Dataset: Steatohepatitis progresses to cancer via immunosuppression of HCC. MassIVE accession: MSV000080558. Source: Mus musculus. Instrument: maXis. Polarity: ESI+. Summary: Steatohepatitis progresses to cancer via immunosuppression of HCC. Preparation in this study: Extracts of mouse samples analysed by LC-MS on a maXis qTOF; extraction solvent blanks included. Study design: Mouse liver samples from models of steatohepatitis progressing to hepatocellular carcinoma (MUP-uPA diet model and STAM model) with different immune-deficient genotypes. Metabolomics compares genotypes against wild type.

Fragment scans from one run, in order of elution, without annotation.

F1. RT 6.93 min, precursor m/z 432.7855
[
147.115; 0.12
191.145; 0.08
264.267; 0.10
357.276; 1.00
358.286; 0.43
369.232; 0.08
385.181; 0.09
401.171; 0.10
403.269; 0.31
403.774; 0.14
411.760; 0.17
412.269; 0.71
412.773; 0.24
413.235; 0.42
414.236; 0.14
414.931; 0.10
415.212; 0.12
421.283; 0.48
421.740; 0.14
421.787; 0.17
422.288; 0.16
431.248; 0.37
]

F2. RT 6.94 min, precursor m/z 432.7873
[
77.888; 0.10
119.087; 0.20
201.166; 0.11
202.076; 0.16
229.195; 0.10
303.104; 0.10
357.282; 0.90
358.279; 0.17
387.311; 0.10
395.232; 0.15
398.293; 0.09
399.354; 0.09
403.265; 0.20
411.270; 0.09
412.274; 0.94
412.770; 0.12
413.232; 0.21
421.276; 1.00
421.775; 0.35
422.279; 0.15
431.197; 0.09
431.241; 0.57
]

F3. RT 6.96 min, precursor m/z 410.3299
[
129.105; 0.08
130.086; 0.18
135.114; 0.08
137.098; 0.06
147.113; 0.10
161.135; 0.08
163.144; 0.12
215.179; 0.07
221.151; 0.09
227.180; 0.07
338.252; 0.07
339.224; 0.05
349.150; 0.06
355.268; 0.06
357.276; 1.00
358.282; 0.21
365.121; 0.06
373.275; 0.07
375.288; 0.16
376.298; 0.06
399.250; 0.09
408.173; 0.07
]

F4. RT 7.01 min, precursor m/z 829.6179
[
119.088; 0.04
135.120; 0.05
161.134; 0.06
175.146; 0.04
181.122; 0.04
221.153; 0.03
229.158; 0.04
337.249; 0.10
339.266; 0.06
355.264; 0.08
357.277; 1.00
358.282; 0.29
359.286; 0.05
375.289; 0.18
383.293; 0.17
384.301; 0.08
401.303; 0.26
402.307; 0.09
419.316; 0.21
420.317; 0.09
437.195; 0.10
829.612; 0.08
]

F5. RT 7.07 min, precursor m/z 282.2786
[
83.085; 0.03
88.041; 0.05
95.087; 0.03
106.045; 0.04
141.130; 0.04
158.939; 0.04
189.165; 0.03
190.963; 0.10
201.160; 0.03
225.181; 0.04
228.979; 0.08
235.074; 0.03
252.270; 0.13
253.145; 0.06
254.743; 0.06
262.261; 0.04
263.254; 0.03
264.266; 0.19
265.262; 0.04
266.156; 0.03
277.088; 0.03
282.277; 1.00
]

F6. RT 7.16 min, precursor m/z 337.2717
[
77.043; 0.06
81.073; 0.05
95.088; 0.05
111.080; 0.09
118.919; 0.07
131.089; 0.07
138.132; 0.05
167.149; 0.06
175.107; 0.04
189.984; 0.03
197.983; 0.05
203.058; 0.06
261.142; 0.10
263.234; 0.10
290.162; 0.06
320.240; 0.04
321.244; 0.05
337.272; 1.00
]

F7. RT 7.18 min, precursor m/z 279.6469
[
86.098; 0.07
93.074; 0.03
95.088; 0.04
104.108; 0.17
112.992; 0.07
125.000; 0.29
136.930; 0.12
154.945; 0.04
159.054; 0.04
162.946; 0.10
166.064; 0.08
167.043; 0.07
172.957; 0.04
180.954; 0.04
181.027; 0.09
184.074; 0.66
190.961; 0.05
228.979; 0.04
240.098; 1.00
241.105; 0.15
242.111; 0.04
271.145; 0.12
]

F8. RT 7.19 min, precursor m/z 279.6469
[
86.099; 0.18
112.992; 0.06
118.922; 0.13
125.000; 0.43
136.932; 0.12
139.031; 0.09
149.013; 0.07
154.944; 0.06
162.949; 0.11
166.062; 0.06
167.045; 0.08
180.958; 0.24
181.028; 0.11
184.073; 0.73
198.966; 0.15
210.971; 0.07
216.980; 0.13
228.978; 0.09
240.098; 1.00
241.100; 0.12
259.124; 0.05
271.141; 0.06
]

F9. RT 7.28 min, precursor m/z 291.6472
[
96.092; 0.15
104.110; 0.28
105.107; 0.15
118.919; 0.22
125.002; 0.25
132.995; 0.16
134.995; 0.17
137.025; 0.15
154.938; 0.15
155.017; 0.13
167.047; 0.21
167.074; 0.16
169.000; 0.16
183.031; 0.13
184.073; 1.00
211.066; 0.18
240.095; 0.98
241.072; 0.15
256.118; 0.15
257.173; 0.14
271.120; 0.14
276.847; 0.14
]

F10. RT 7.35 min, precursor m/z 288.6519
[
81.072; 0.39
95.087; 0.13
105.046; 0.14
124.996; 0.18
153.127; 0.18
154.940; 0.21
167.017; 0.16
172.954; 0.19
184.073; 0.69
198.968; 0.18
214.940; 0.16
237.989; 0.16
240.098; 1.00
242.093; 0.13
242.959; 0.13
243.053; 0.18
254.992; 0.16
256.003; 0.13
258.038; 0.17
280.156; 0.14
281.139; 0.13
287.132; 0.17
]

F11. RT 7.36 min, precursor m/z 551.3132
[
86.099; 0.05
103.886; 0.02
104.107; 0.29
162.946; 0.03
183.110; 0.03
184.072; 0.12
212.053; 0.03
240.099; 0.05
264.058; 0.03
314.067; 0.03
363.290; 0.06
473.195; 0.04
497.199; 0.09
498.197; 0.02
505.228; 0.04
520.334; 0.04
523.757; 0.03
526.325; 0.03
544.334; 0.03
548.286; 0.06
548.353; 0.04
551.314; 1.00
]

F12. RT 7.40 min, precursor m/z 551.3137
[
104.108; 0.75
162.947; 0.10
184.072; 0.27
314.063; 0.08
337.276; 0.10
344.204; 0.08
361.205; 0.11
363.285; 0.68
364.289; 0.13
473.199; 0.10
497.205; 0.11
502.324; 0.13
504.200; 0.09
505.236; 0.10
506.287; 0.11
520.333; 0.09
521.769; 0.10
526.331; 0.10
548.281; 0.13
548.356; 0.10
549.274; 0.15
551.313; 1.00
]

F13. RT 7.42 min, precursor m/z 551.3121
[
86.099; 0.13
104.108; 0.17
136.932; 0.08
184.072; 0.19
228.994; 0.05
229.983; 0.05
235.032; 0.05
240.102; 0.04
337.205; 0.08
361.200; 0.06
363.289; 0.55
364.300; 0.19
387.282; 0.05
474.199; 0.05
483.248; 0.05
497.189; 0.05
502.326; 0.09
503.333; 0.06
523.757; 0.07
548.253; 0.05
548.282; 0.06
551.314; 1.00
]

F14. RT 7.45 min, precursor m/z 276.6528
[
86.099; 0.85
119.084; 0.58
119.925; 0.44
136.914; 0.63
136.935; 0.50
147.014; 0.48
158.002; 0.42
180.954; 0.50
184.073; 0.40
191.116; 0.42
193.936; 0.48
198.972; 0.77
207.050; 0.67
208.002; 0.48
226.938; 0.50
228.980; 1.00
239.234; 0.50
247.132; 0.65
255.140; 0.65
255.990; 0.42
257.209; 0.44
268.153; 0.54
]

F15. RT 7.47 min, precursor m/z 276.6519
[
86.098; 0.38
95.088; 0.23
136.932; 0.21
149.014; 0.23
154.939; 0.24
162.942; 0.34
165.056; 0.22
166.067; 0.15
167.047; 0.29
183.177; 0.14
183.946; 0.12
184.075; 1.00
194.963; 0.20
198.970; 0.20
228.976; 0.37
240.101; 0.55
244.021; 0.18
252.963; 0.23
263.223; 0.26
267.962; 0.13
271.991; 0.18
]

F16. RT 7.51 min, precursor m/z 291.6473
[
86.090; 0.15
87.100; 0.16
89.050; 0.18
93.069; 0.13
93.081; 0.18
120.089; 0.13
124.996; 0.26
129.069; 0.14
135.922; 0.14
136.163; 0.15
136.928; 0.27
163.952; 0.24
166.060; 0.13
181.021; 0.26
184.075; 0.91
198.987; 0.16
216.980; 0.19
240.098; 1.00
241.102; 0.19
269.981; 0.13
271.086; 0.16
284.153; 0.16
]

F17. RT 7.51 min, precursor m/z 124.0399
[
123.055; 0.12
124.040; 1.00
124.088; 0.20
]

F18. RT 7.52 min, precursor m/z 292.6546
[
81.072; 0.34
84.084; 0.13
86.100; 0.20
104.109; 0.22
105.111; 0.13
124.998; 0.31
136.930; 0.23
162.946; 0.13
167.043; 0.13
180.959; 0.18
181.020; 0.26
184.071; 0.80
198.968; 0.17
216.977; 0.14
228.974; 0.22
237.086; 0.15
240.030; 0.24
240.100; 1.00
244.952; 0.13
257.187; 0.15
284.162; 0.19
291.151; 0.15
]

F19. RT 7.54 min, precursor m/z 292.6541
[
104.109; 0.15
118.923; 0.42
123.114; 0.21
125.000; 0.40
136.932; 0.58
139.918; 0.15
154.941; 0.42
158.041; 0.17
172.954; 0.24
184.073; 0.78
185.073; 0.18
187.064; 0.22
191.140; 0.18
206.945; 0.17
228.978; 0.26
240.099; 1.00
241.114; 0.18
249.140; 0.15
255.126; 0.19
262.102; 0.17
]

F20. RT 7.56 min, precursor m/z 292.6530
[
104.107; 0.72
107.062; 0.32
121.100; 0.31
136.933; 0.74
143.005; 0.60
148.988; 0.41
163.013; 0.31
167.022; 0.28
172.953; 0.67
184.074; 0.94
188.931; 0.27
190.960; 0.55
200.153; 0.28
210.967; 0.42
237.983; 0.30
240.096; 1.00
263.111; 0.33
268.974; 0.39
270.154; 0.38
271.125; 0.28
277.219; 0.40
281.147; 0.33
]

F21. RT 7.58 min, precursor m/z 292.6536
[
81.073; 0.74
104.106; 0.72
109.099; 0.38
123.113; 0.38
125.005; 0.36
134.010; 0.35
151.112; 0.35
164.082; 0.55
170.061; 0.38
172.951; 0.35
184.074; 1.00
188.924; 0.64
196.928; 0.34
231.950; 0.53
234.942; 0.41
240.099; 0.93
252.960; 0.49
256.003; 0.45
260.161; 0.82
268.147; 0.47
269.981; 0.46
284.147; 0.49
]

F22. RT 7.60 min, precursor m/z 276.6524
[
104.101; 0.16
112.995; 0.16
129.069; 0.14
136.933; 0.17
143.113; 0.18
149.011; 0.14
154.942; 0.29
158.036; 0.19
162.946; 0.12
163.098; 0.19
167.022; 0.22
178.052; 0.16
180.950; 0.17
184.073; 1.00
185.080; 0.15
198.977; 0.24
212.977; 0.20
216.971; 0.18
237.983; 0.15
258.038; 0.16
274.013; 0.22
275.135; 0.14
]

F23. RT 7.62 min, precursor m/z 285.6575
[
81.071; 0.16
101.134; 0.16
118.924; 0.18
125.001; 0.20
136.934; 0.22
139.031; 0.20
149.034; 0.13
154.943; 0.27
162.111; 0.16
162.951; 0.19
167.040; 0.16
184.072; 0.91
198.963; 0.15
217.991; 0.17
228.977; 0.37
235.999; 0.14
244.028; 0.13
256.129; 0.17
258.041; 0.14
268.141; 0.15
276.879; 0.22
277.154; 1.00
]

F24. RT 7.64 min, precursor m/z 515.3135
[
86.098; 0.09
104.108; 0.57
105.111; 0.03
146.982; 0.13
184.073; 0.05
313.272; 0.19
314.278; 0.03
459.248; 1.00
460.251; 0.17
478.329; 0.06
485.777; 0.03
515.314; 0.81
]

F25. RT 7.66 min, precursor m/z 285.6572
[
86.098; 0.22
104.113; 0.67
112.996; 0.52
118.920; 0.25
125.002; 0.29
136.931; 0.24
154.942; 0.38
162.939; 0.55
184.074; 1.00
193.095; 0.19
210.973; 0.51
228.979; 0.21
240.029; 0.28
240.101; 0.83
246.984; 0.20
254.990; 0.28
258.049; 0.26
259.141; 0.20
267.873; 0.21
276.862; 0.37
277.153; 0.80
278.164; 0.32
]

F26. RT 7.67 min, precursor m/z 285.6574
[
112.990; 0.37
124.999; 0.29
136.932; 0.27
139.031; 0.38
153.990; 0.19
159.052; 0.21
167.046; 0.21
180.145; 0.19
180.957; 0.39
184.076; 1.00
194.218; 0.21
210.967; 0.19
212.982; 0.21
216.977; 0.48
228.978; 0.50
240.104; 0.47
254.987; 0.19
258.039; 0.46
267.830; 0.20
268.296; 0.28
276.873; 0.40
277.148; 0.41
]

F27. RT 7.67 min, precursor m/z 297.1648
[
113.960; 0.26
135.924; 0.29
147.122; 0.34
169.062; 0.36
174.034; 0.38
184.075; 0.59
199.142; 0.23
199.937; 0.22
222.942; 0.26
224.100; 0.33
237.992; 0.29
239.235; 0.64
240.106; 0.32
255.999; 0.44
267.881; 0.46
270.944; 0.41
274.010; 0.31
276.172; 0.30
277.089; 0.25
277.156; 0.34
284.029; 0.33
286.159; 1.00
]

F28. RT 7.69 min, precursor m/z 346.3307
[
176.822; 0.04
228.979; 0.09
251.265; 0.07
265.159; 0.06
265.249; 0.06
283.272; 0.06
292.285; 0.07
293.296; 0.07
308.292; 0.05
310.270; 0.03
310.303; 0.06
326.665; 0.09
327.667; 0.04
328.322; 0.17
329.316; 0.09
344.321; 0.13
346.328; 1.00
]

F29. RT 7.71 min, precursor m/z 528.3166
[
86.098; 0.16
98.982; 0.03
104.108; 0.29
180.959; 0.04
184.075; 0.39
185.073; 0.09
186.077; 0.18
187.082; 0.07
240.099; 0.06
337.274; 0.03
340.290; 0.06
359.182; 0.07
387.288; 0.19
388.290; 0.05
485.261; 0.04
496.362; 0.04
505.358; 0.04
525.297; 0.04
525.369; 0.28
526.283; 0.04
526.358; 0.04
528.319; 1.00
]

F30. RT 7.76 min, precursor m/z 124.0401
[
123.056; 0.20
123.093; 0.03
124.041; 1.00
124.087; 0.51
]

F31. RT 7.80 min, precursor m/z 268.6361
[
81.070; 0.44
83.086; 0.61
85.104; 0.38
112.994; 0.62
118.067; 0.42
136.117; 0.41
136.936; 0.44
149.009; 0.67
154.942; 0.97
162.950; 0.42
180.955; 0.80
184.074; 0.95
195.946; 0.42
210.969; 0.39
212.970; 0.50
213.082; 0.61
228.984; 0.59
231.966; 0.38
244.959; 0.36
246.989; 1.00
247.240; 0.36
265.252; 0.41
]

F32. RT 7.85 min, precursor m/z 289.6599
[
83.088; 0.37
86.101; 0.54
97.103; 0.42
99.081; 0.37
107.090; 0.41
123.119; 0.41
146.168; 0.49
165.165; 0.55
184.070; 0.77
226.936; 0.45
227.093; 0.46
228.980; 0.38
229.974; 0.44
237.990; 0.59
240.100; 1.00
241.101; 0.55
255.998; 0.87
265.261; 0.61
270.968; 0.48
272.155; 0.45
277.154; 0.55
288.144; 0.93
]

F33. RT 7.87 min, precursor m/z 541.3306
[
86.098; 0.15
104.108; 0.65
105.110; 0.02
146.981; 0.11
164.990; 0.03
180.959; 0.04
184.074; 0.07
240.098; 0.02
339.289; 0.19
475.217; 0.05
485.178; 0.03
485.265; 1.00
486.268; 0.27
487.265; 0.02
504.342; 0.03
507.499; 0.02
522.325; 0.02
541.331; 0.48
]

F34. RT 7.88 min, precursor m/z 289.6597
[
90.978; 0.29
97.105; 0.37
104.108; 0.25
110.073; 0.17
121.091; 0.19
125.001; 0.17
139.032; 0.25
166.986; 0.20
174.019; 0.22
184.075; 0.62
193.962; 0.23
239.079; 0.23
240.101; 1.00
240.962; 0.20
248.041; 0.18
256.001; 0.22
265.241; 0.27
276.831; 0.25
277.157; 0.46
281.149; 0.34
286.153; 0.36
288.141; 0.45
]

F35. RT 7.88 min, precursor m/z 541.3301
[
86.097; 0.13
104.108; 0.54
105.108; 0.04
146.981; 0.17
162.947; 0.03
180.954; 0.03
184.074; 0.10
296.946; 0.03
339.221; 0.04
339.289; 0.19
340.298; 0.02
361.270; 0.03
372.182; 0.03
441.233; 0.03
476.212; 0.03
485.184; 0.05
485.263; 1.00
486.266; 0.13
504.347; 0.04
522.348; 0.03
539.320; 0.03
541.330; 0.44
]

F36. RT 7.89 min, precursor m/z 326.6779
[
76.035; 0.12
91.055; 0.11
109.104; 0.13
136.930; 0.09
155.072; 0.11
184.952; 0.11
190.963; 0.12
198.964; 0.09
210.969; 0.13
216.977; 0.11
226.016; 0.11
228.976; 0.27
281.158; 0.23
286.967; 0.14
290.161; 0.49
292.304; 0.11
293.254; 0.17
296.065; 0.09
310.308; 1.00
311.313; 0.39
313.037; 0.10
314.064; 0.11
]

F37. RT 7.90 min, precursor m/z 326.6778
[
93.071; 0.10
118.925; 0.09
139.100; 0.09
151.151; 0.12
166.113; 0.18
167.016; 0.11
179.108; 0.09
184.076; 0.15
206.122; 0.12
216.973; 0.10
245.108; 0.16
251.235; 0.19
265.189; 0.11
280.892; 0.15
281.164; 0.13
290.136; 0.14
290.163; 0.11
291.797; 0.14
303.979; 0.10
310.315; 1.00
311.314; 0.18
326.681; 0.16
]

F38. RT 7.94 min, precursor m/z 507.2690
[
81.072; 0.06
104.105; 0.08
104.117; 0.05
125.003; 0.09
135.120; 0.05
165.161; 0.04
176.994; 0.12
184.073; 0.71
185.086; 0.07
195.002; 0.18
258.058; 0.05
313.273; 0.19
337.278; 0.06
356.278; 0.06
365.304; 0.48
366.306; 0.07
407.255; 0.05
492.342; 0.09
504.354; 0.05
504.756; 0.08
505.349; 0.17
507.267; 1.00
]

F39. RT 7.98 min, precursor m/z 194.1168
[
84.962; 0.06
85.069; 0.07
97.101; 0.07
120.080; 0.08
135.043; 0.18
153.102; 0.05
165.165; 0.06
167.012; 0.05
194.119; 1.00
]

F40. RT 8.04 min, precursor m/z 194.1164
[
131.001; 0.07
135.044; 0.33
136.046; 0.16
149.005; 0.06
153.103; 0.08
172.971; 0.07
173.102; 0.09
178.071; 0.07
182.065; 0.05
194.116; 1.00
]

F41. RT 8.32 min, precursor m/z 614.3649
[
122.063; 0.13
140.072; 0.18
158.081; 0.30
176.092; 0.16
184.954; 0.06
220.036; 0.24
270.142; 0.05
341.304; 0.64
342.308; 0.32
482.332; 0.08
542.320; 0.14
543.318; 0.08
546.370; 0.06
547.357; 0.06
548.322; 0.08
560.340; 0.50
561.324; 0.09
577.460; 0.06
578.352; 0.08
596.352; 0.14
611.107; 0.05
614.364; 1.00
]

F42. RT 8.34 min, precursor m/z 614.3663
[
86.062; 0.11
140.072; 0.25
158.079; 0.35
164.061; 0.08
176.091; 0.16
194.104; 0.11
203.180; 0.08
294.068; 0.14
334.179; 0.09
341.305; 0.77
342.305; 0.31
361.153; 0.07
364.332; 0.08
369.309; 0.10
441.294; 0.08
482.325; 0.10
542.324; 0.37
560.340; 0.48
561.330; 0.13
578.349; 0.16
596.347; 0.15
614.364; 1.00
]

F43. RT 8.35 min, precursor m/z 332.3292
[
76.029; 0.09
91.056; 0.09
113.990; 0.09
139.036; 0.09
154.936; 0.10
182.982; 0.09
199.940; 0.11
207.106; 0.14
221.156; 0.10
228.977; 0.09
239.236; 0.18
240.103; 0.17
240.266; 0.24
247.162; 0.11
250.937; 0.10
252.144; 0.14
276.124; 0.20
284.241; 0.09
288.971; 0.09
313.271; 0.35
330.335; 0.15
332.334; 1.00
]

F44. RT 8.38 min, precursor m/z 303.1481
[
88.042; 1.00
99.119; 0.12
106.048; 0.12
118.922; 0.30
136.930; 0.61
154.941; 0.81
167.046; 0.12
172.952; 0.80
190.962; 0.69
192.965; 0.26
210.971; 0.20
225.994; 0.18
228.974; 0.44
246.986; 0.25
261.162; 0.14
267.275; 0.15
269.854; 0.14
270.150; 0.13
288.113; 0.14
292.139; 0.21
292.286; 0.12
301.219; 0.16
]

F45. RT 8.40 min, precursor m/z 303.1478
[
88.041; 0.58
118.920; 0.15
136.931; 0.80
153.129; 0.11
154.942; 1.00
172.952; 0.62
176.971; 0.13
184.075; 0.18
192.958; 0.29
210.965; 0.40
211.207; 0.24
228.980; 0.77
229.977; 0.14
246.991; 0.21
260.865; 0.18
270.149; 0.40
278.901; 0.11
279.151; 0.37
285.241; 0.12
288.157; 0.14
292.137; 0.32
301.148; 0.15
]

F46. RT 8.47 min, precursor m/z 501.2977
[
136.937; 0.04
145.991; 0.06
203.153; 0.05
216.878; 0.05
228.979; 0.09
252.931; 0.09
270.929; 0.05
308.949; 0.12
327.289; 0.11
341.305; 0.19
341.695; 0.05
443.256; 0.15
457.215; 0.05
461.267; 1.00
462.270; 0.13
470.776; 0.07
471.273; 0.06
473.802; 0.06
477.226; 0.09
495.240; 0.05
499.346; 0.07
501.302; 0.28
]

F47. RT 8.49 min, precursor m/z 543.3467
[
86.098; 0.08
104.108; 0.43
105.114; 0.03
146.982; 0.11
184.074; 0.04
341.304; 0.13
443.253; 0.02
487.279; 1.00
488.284; 0.19
506.356; 0.03
543.347; 0.32
]

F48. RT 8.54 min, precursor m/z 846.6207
[
104.108; 0.08
146.982; 0.03
341.304; 0.03
487.280; 0.27
488.284; 0.07
546.353; 1.00
547.359; 0.30
548.358; 0.04
]

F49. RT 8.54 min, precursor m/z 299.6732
[
95.090; 0.22
104.103; 0.18
124.999; 0.26
125.092; 0.16
136.932; 0.56
154.944; 0.57
172.952; 0.21
184.071; 0.65
190.964; 0.23
192.958; 0.17
194.961; 0.17
225.107; 0.15
228.980; 0.27
231.953; 0.17
236.989; 0.17
257.172; 0.23
258.279; 0.17
261.143; 0.18
269.815; 0.30
281.252; 0.15
290.874; 0.33
291.170; 1.00
]

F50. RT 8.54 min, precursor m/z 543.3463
[
86.098; 0.07
104.108; 0.49
105.111; 0.03
146.982; 0.10
180.959; 0.02
184.073; 0.06
341.306; 0.13
342.309; 0.03
443.252; 0.03
477.224; 0.02
487.279; 1.00
488.283; 0.19
495.236; 0.03
506.362; 0.03
524.368; 0.02
541.336; 0.02
543.345; 0.37
]

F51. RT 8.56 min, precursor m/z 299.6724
[
81.071; 0.17
109.103; 0.17
136.932; 0.53
149.015; 0.14
150.047; 0.16
154.938; 0.48
167.046; 0.13
172.952; 0.14
180.955; 0.20
184.075; 0.24
190.968; 0.14
194.971; 0.26
197.987; 0.15
198.966; 0.24
199.908; 0.15
216.977; 0.19
228.996; 0.20
279.151; 0.31
282.280; 0.20
290.277; 0.15
291.166; 1.00
299.674; 0.73
]

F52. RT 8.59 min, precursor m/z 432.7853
[
88.040; 0.06
97.104; 0.07
104.107; 0.06
137.123; 0.08
149.014; 0.08
154.940; 0.07
184.071; 0.16
210.967; 0.06
254.133; 0.07
254.156; 0.07
258.040; 0.09
282.099; 0.06
303.178; 0.09
314.061; 0.11
339.219; 0.15
341.237; 0.09
357.234; 0.07
359.249; 0.06
360.185; 0.06
383.179; 0.06
430.290; 0.07
432.787; 1.00
]

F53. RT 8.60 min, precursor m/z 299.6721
[
104.105; 0.30
112.989; 0.18
123.117; 0.23
136.931; 0.32
162.938; 0.19
177.146; 0.18
184.070; 0.36
190.965; 0.45
211.208; 0.17
227.193; 0.18
228.975; 0.39
240.035; 0.18
261.139; 0.18
271.206; 0.18
281.816; 0.19
289.994; 0.18
290.172; 0.18
290.804; 0.19
290.901; 0.50
291.174; 0.69
291.689; 0.25
299.673; 1.00
]

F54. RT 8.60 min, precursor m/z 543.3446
[
86.098; 0.04
104.108; 0.48
105.112; 0.02
146.981; 0.18
184.074; 0.03
198.966; 0.02
341.305; 0.15
342.310; 0.05
443.251; 0.03
477.234; 0.04
487.279; 1.00
488.281; 0.17
495.242; 0.04
506.354; 0.04
541.336; 0.03
543.347; 0.40
]

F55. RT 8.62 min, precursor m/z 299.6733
[
85.103; 0.21
88.043; 0.28
130.029; 0.32
150.039; 0.21
155.109; 0.20
172.951; 0.29
180.963; 0.39
181.082; 0.19
184.071; 0.32
189.131; 0.28
208.975; 0.23
210.972; 0.24
240.099; 0.20
253.250; 0.21
258.041; 0.21
270.143; 0.21
281.147; 0.25
290.162; 0.31
290.915; 0.21
291.015; 0.24
291.169; 0.57
299.676; 1.00
]

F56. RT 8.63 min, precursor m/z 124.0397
[
84.960; 0.12
124.040; 1.00
]

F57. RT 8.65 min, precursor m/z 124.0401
[
113.960; 0.06
124.039; 1.00
]

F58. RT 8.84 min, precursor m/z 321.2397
[
97.104; 0.11
137.056; 0.09
140.991; 0.11
156.911; 0.10
201.046; 0.08
203.039; 0.05
217.152; 0.07
254.050; 0.07
283.261; 0.07
285.039; 0.11
291.133; 0.08
303.018; 0.05
303.142; 0.14
311.183; 0.05
319.237; 0.07
321.238; 1.00
]

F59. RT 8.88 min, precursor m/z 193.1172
[
87.052; 0.40
107.050; 0.34
111.078; 0.26
125.099; 0.20
131.011; 0.36
135.045; 1.00
137.957; 0.26
149.018; 0.43
164.095; 0.32
168.975; 0.31
171.103; 0.41
175.086; 0.27
184.112; 0.16
]

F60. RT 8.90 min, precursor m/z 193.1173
[
89.061; 0.42
99.082; 0.32
107.049; 0.23
122.102; 0.48
135.046; 1.00
136.002; 0.23
139.135; 0.49
149.013; 0.69
151.086; 0.26
152.988; 0.37
167.025; 0.47
175.123; 0.16
]

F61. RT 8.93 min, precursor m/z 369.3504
[
86.093; 0.13
87.029; 0.13
109.103; 0.22
133.103; 0.13
147.118; 0.15
151.018; 0.13
152.159; 0.18
165.160; 0.12
179.173; 0.24
193.144; 0.13
215.176; 0.17
233.090; 0.15
259.248; 0.16
266.291; 0.12
309.280; 0.46
311.086; 0.17
311.190; 0.30
312.193; 0.15
329.207; 0.21
349.250; 0.13
367.278; 0.71
369.347; 1.00
]

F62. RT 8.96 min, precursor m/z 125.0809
[
84.961; 0.17
115.031; 0.19
115.943; 0.13
115.961; 0.11
116.974; 0.11
122.010; 0.17
125.080; 1.00
]

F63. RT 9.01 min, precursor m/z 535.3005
[
104.110; 0.05
166.065; 0.02
172.954; 0.02
176.995; 0.10
184.073; 0.15
195.003; 0.31
196.008; 0.03
216.188; 0.02
239.178; 0.02
269.032; 0.03
300.310; 0.02
341.303; 0.20
342.308; 0.07
367.315; 0.02
393.332; 0.02
443.247; 0.05
461.264; 0.02
484.238; 0.02
520.367; 0.03
532.393; 0.06
533.396; 0.02
535.300; 1.00
]
